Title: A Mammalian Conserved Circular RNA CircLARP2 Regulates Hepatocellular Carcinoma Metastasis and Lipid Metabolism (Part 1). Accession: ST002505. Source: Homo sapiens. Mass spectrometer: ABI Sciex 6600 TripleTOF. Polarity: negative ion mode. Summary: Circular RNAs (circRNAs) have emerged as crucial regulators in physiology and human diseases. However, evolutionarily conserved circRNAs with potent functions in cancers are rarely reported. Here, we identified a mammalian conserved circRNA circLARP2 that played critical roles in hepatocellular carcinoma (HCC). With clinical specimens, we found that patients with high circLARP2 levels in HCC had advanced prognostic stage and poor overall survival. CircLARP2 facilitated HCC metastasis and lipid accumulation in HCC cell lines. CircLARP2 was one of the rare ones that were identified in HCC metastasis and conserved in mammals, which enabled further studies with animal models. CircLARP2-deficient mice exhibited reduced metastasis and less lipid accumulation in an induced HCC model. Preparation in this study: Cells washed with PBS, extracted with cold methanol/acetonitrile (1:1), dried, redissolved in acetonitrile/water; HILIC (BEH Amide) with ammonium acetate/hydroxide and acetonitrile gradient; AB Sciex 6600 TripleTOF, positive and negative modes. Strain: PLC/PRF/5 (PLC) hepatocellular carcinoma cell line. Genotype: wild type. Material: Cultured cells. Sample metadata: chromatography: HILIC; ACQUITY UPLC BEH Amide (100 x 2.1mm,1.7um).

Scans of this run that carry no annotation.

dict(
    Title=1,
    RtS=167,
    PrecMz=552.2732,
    peakList=[(44.9984,25),(45.0050,6),(78.9606,6),(107.0961,6),(140.0108,15),(196.0346,23),(229.1906,9),(242.0443,29),(281.2441,26),(283.2436,69),(327.2343,100),(328.2289,9),(509.2859,15),(552.2742,19)]
)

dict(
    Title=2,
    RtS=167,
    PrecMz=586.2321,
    peakList=[(44.9975,13),(140.0225,13),(229.1906,19),(242.0378,13),(242.0574,13),(259.2580,13),(283.2436,52),(303.2313,100),(327.2317,54),(328.2289,13),(528.2830,55),(529.2944,13),(552.2709,25),(586.2314,31)]
)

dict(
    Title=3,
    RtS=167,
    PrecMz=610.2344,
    peakList=[(44.9956,31),(140.0142,31),(196.0346,15),(242.0443,31),(242.0574,15),(283.2460,61),(284.2377,31),(303.2386,46),(327.2114,31),(327.2368,100),(528.2830,31),(552.2676,96),(586.2382,31),(610.2362,61)]
)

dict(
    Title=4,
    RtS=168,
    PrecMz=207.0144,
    peakList=[(43.0012,67),(59.0108,33),(91.0183,33),(111.0301,33),(116.0516,67),(128.0459,67),(130.0652,100),(130.0732,67),(136.0489,33),(142.0650,67),(146.8681,33),(148.8723,33),(158.0587,100),(160.9906,33)]
)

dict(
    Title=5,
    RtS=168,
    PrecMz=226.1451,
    peakList=[(42.0027,100),(42.0054,52),(42.9993,42),(58.0294,21),(76.9755,21),(92.9291,21),(117.0361,21),(129.0368,31),(144.9975,31),(147.0350,21),(160.9888,21),(163.0079,65),(164.0033,52),(165.0017,21)]
)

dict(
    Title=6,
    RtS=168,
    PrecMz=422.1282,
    peakList=[(134.0502,100),(135.0428,11),(153.0919,23),(157.0287,11),(215.0340,11),(215.0525,11),(287.0543,46),(287.0781,46),(288.0860,23),(352.0275,11),(352.0460,46),(378.3107,11)]
)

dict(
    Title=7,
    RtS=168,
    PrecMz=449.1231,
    peakList=[(72.9982,33),(134.0454,100),(135.0445,67),(162.9989,33),(186.1236,67),(225.0528,33),(239.0652,33),(252.0441,33),(260.0641,33),(267.0718,100),(285.0698,33),(361.1017,67),(361.1257,67),(449.1165,67)]
)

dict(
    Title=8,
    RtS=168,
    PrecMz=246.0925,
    peakList=[(66.0115,100),(81.0418,100)]
)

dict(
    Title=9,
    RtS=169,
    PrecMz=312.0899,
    peakList=[(42.0027,50),(144.0026,50),(172.0368,50),(202.0509,50),(232.0628,50),(250.0759,100),(251.0790,50),(257.9271,50),(276.0581,50),(276.0744,100)]
)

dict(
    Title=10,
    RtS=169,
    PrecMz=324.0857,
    peakList=[(75.0047,100),(111.0182,100),(113.0215,100),(133.0159,100),(146.8646,100)]
)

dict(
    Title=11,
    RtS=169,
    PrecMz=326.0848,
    peakList=[(92.9304,5),(134.0470,100)]
)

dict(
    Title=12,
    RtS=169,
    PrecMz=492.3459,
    peakList=[(92.9277,40),(94.9802,20),(122.0425,20),(134.0421,20),(134.0518,40),(135.0412,20),(171.0944,40),(224.0694,40),(251.0701,40),(255.1139,100),(267.2302,40),(419.1037,40),(449.1313,40),(456.0305,60)]
)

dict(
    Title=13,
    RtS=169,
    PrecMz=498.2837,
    peakList=[(134.0470,100),(172.9854,20),(206.0149,40),(207.0124,40),(224.0631,20),(236.0267,20),(267.2233,20),(326.0533,20),(346.0448,40),(419.1066,20),(448.3425,20),(463.0790,40),(481.1094,40),(492.3343,100)]
)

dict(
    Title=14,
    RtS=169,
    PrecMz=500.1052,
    peakList=[(134.0486,100),(207.0144,26),(292.0802,8),(303.2189,12),(303.2361,20),(326.0584,12),(347.0309,8),(365.0400,8),(365.0561,8),(464.0834,22),(482.0808,16),(498.2822,51),(498.3010,12),(500.1031,12)]
)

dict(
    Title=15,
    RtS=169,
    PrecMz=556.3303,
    peakList=[(134.0405,14),(140.0158,14),(191.0052,14),(253.2098,29),(259.2353,14),(270.0745,14),(281.2441,100),(303.2385,29),(331.2677,29),(482.0962,57),(500.2979,29),(506.3189,72),(506.3410,43),(507.3248,29)]
)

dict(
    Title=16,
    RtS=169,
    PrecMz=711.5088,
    peakList=[(281.2417,21),(282.2488,7),(283.2294,7),(328.2466,7),(506.2746,7),(506.3157,27),(507.3438,14),(658.4245,7),(659.5066,100),(660.5065,14),(661.4675,7),(661.5253,55),(662.5051,7),(676.0823,7)]
)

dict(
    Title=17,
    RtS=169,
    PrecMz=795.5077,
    peakList=[(92.9304,100),(94.9282,13),(168.0388,6),(281.2394,9),(282.2465,6),(506.2904,6),(506.3031,6),(659.4994,79),(659.5211,46),(659.5427,9),(661.5253,16),(744.5421,9),(745.5469,85),(795.4969,9)]
)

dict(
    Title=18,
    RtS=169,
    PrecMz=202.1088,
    peakList=[(41.0033,25),(43.0168,100),(82.0696,25),(130.0828,50),(136.0358,25),(166.8279,25),(202.1049,50)]
)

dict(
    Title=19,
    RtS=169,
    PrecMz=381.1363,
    peakList=[(42.0045,20),(74.0246,20),(111.0523,20),(121.0511,40),(129.0352,40),(134.0502,100),(147.0435,40),(233.0764,60),(235.1317,40),(235.1489,60),(259.0815,100),(299.1587,60),(311.1537,40),(311.1686,60)]
)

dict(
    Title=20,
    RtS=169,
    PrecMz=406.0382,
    peakList=[(134.0486,100),(135.0461,4),(147.0418,4),(157.0375,16),(171.0963,4),(217.0455,8),(257.9090,4),(261.0734,57),(271.1031,8),(369.9613,8),(370.0695,4),(370.9485,8),(388.0612,4),(396.1187,4)]
)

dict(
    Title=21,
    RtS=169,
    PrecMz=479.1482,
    peakList=[(134.0470,8),(142.0684,6),(253.2188,11),(254.2125,11),(255.2284,8),(282.2465,6),(283.2625,15),(343.0844,6),(344.0559,8),(344.0872,100),(345.1044,6),(479.1482,33)]
)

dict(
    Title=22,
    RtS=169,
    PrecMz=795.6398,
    peakList=[(92.9250,11),(94.9172,1),(168.0424,1),(256.2283,1),(281.2441,3),(282.2299,1),(283.2554,1),(344.0846,1),(506.2841,4),(744.5306,2),(745.4855,2),(745.5201,3),(745.5623,12),(795.6396,100)]
)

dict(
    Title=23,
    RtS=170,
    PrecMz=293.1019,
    peakList=[(43.0002,33),(71.0118,33),(74.0258,33),(85.0080,33),(96.9569,33),(125.0537,33),(147.0418,100),(192.0495,33),(203.0729,33),(219.8430,33),(220.1348,33),(265.0594,67)]
)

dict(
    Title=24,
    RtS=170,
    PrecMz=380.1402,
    peakList=[(43.0002,14),(71.0154,14),(109.0359,14),(129.0321,28),(134.0470,28),(144.9874,14),(147.0469,57),(155.0768,28),(190.9975,14),(196.0346,14),(232.0842,28),(233.0871,28),(245.0441,28),(258.0851,100)]
)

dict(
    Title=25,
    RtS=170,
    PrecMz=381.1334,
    peakList=[(74.0270,21),(89.0212,21),(121.0480,21),(129.0352,31),(147.0520,31),(173.0353,21),(207.0165,21),(233.0807,42),(235.1404,42),(259.0793,100),(267.1705,42),(299.1612,52),(311.1637,93),(345.1385,21)]
)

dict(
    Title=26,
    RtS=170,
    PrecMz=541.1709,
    peakList=[(134.0470,100),(271.0661,43),(281.2512,41),(406.1231,40),(541.1661,38)]
)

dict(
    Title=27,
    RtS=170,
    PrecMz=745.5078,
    peakList=[(134.0470,61),(135.0461,9),(255.2352,19),(256.2284,9),(271.0708,28),(281.2489,47),(282.2418,9),(283.2673,9),(406.1203,61),(435.2473,9),(481.3099,9),(541.1693,47),(687.4965,19),(687.5518,100)]
)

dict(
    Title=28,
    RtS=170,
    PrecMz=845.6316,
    peakList=[(281.2441,6),(406.1090,4),(541.1987,4),(687.5297,8),(687.5665,6),(745.4973,10),(745.5548,6),(745.5855,4),(746.5066,4),(793.6038,4),(793.6474,4),(795.6517,100),(796.6547,11),(845.6357,8)]
)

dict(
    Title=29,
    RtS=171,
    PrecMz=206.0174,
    peakList=[(41.9990,100),(58.0315,100),(91.0545,100),(103.0489,50),(122.0550,50),(147.0469,100),(150.0508,50),(158.0552,50),(160.0648,50),(164.0645,50)]
)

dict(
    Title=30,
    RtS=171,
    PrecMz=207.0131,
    peakList=[(43.0012,100),(76.9681,26),(91.0236,13),(102.9634,13),(120.9769,13),(134.0112,13),(136.0506,13),(144.9891,13),(147.0469,13),(148.0027,13),(160.9906,26),(163.0043,13)]
)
